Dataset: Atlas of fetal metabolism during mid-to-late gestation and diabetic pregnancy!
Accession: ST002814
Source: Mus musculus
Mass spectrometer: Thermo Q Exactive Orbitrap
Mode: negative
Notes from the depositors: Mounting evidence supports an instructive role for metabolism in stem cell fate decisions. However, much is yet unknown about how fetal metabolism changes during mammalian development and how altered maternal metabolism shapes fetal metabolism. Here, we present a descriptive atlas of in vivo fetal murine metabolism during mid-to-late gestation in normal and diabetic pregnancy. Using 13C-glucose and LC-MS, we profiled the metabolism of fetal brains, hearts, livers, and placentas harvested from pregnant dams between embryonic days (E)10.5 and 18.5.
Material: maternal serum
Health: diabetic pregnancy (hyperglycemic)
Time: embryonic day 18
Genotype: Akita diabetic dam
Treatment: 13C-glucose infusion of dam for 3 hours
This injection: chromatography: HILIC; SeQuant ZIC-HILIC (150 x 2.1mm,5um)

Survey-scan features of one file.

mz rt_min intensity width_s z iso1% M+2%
118.950 19.13 2.8e4 303 - - -
246.929 19.13 2.8e4 300 - - -
94.969 19.13 2.1e4 71 - - -
311.167 19.13 1.9e4 200 - - -
260.922 19.19 2.0e4 269 - - -
386.845 19.31 1.5e4 171 - - -
112.061 19.37 3.9e4 43 - - -
436.824 19.43 2.3e4 306 - - -
325.183 19.43 1.4e4 196 - - -
182.992 19.49 6.2e4 57 - - -
182.944 19.49 2.6e4 32 - - -
184.989 19.49 2.1e4 53 - - -
274.917 19.55 1.5e4 258 - - -
333.894 19.55 1.4e4 292 - - -
436.865 19.55 1.3e4 334 - - -
182.955 19.66 6.5e4 107 - - -
184.932 19.66 2.8e4 53 - - -
312.901 19.66 1.5e4 296 - - -
182.987 19.73 6.7e4 28 - - -
136.960 19.79 1.9e4 293 - - -
420.848 19.79 1.5e4 217 - - -
336.866 19.84 6.4e4 300 - - -
154.946 19.84 4.2e4 136 - - -
182.990 19.90 7.8e4 96 - - -
520.806 19.90 2.5e4 255 - - -
182.938 20.14 6.5e4 25 - - -
103.997 20.14 2.0e4 311 - - -
89.023 20.31 2.7e5 46 - - -
176.940 20.37 3.0e4 278 - - -
182.954 20.43 7.1e4 162 - - -
194.963 20.43 3.0e4 276 - - -
184.951 20.43 2.2e4 315 - - -
438.859 20.43 1.3e4 289 - - -
354.877 20.49 1.2e5 289 1 17 -
120.971 20.55 2.0e5 348 - - -
182.987 20.55 6.3e4 42 - - -
255.917 20.55 3.2e4 293 - - -
352.894 20.55 2.1e4 279 - - -
430.871 20.55 1.5e4 247 - - -
254.929 20.61 3.5e4 272 - - -
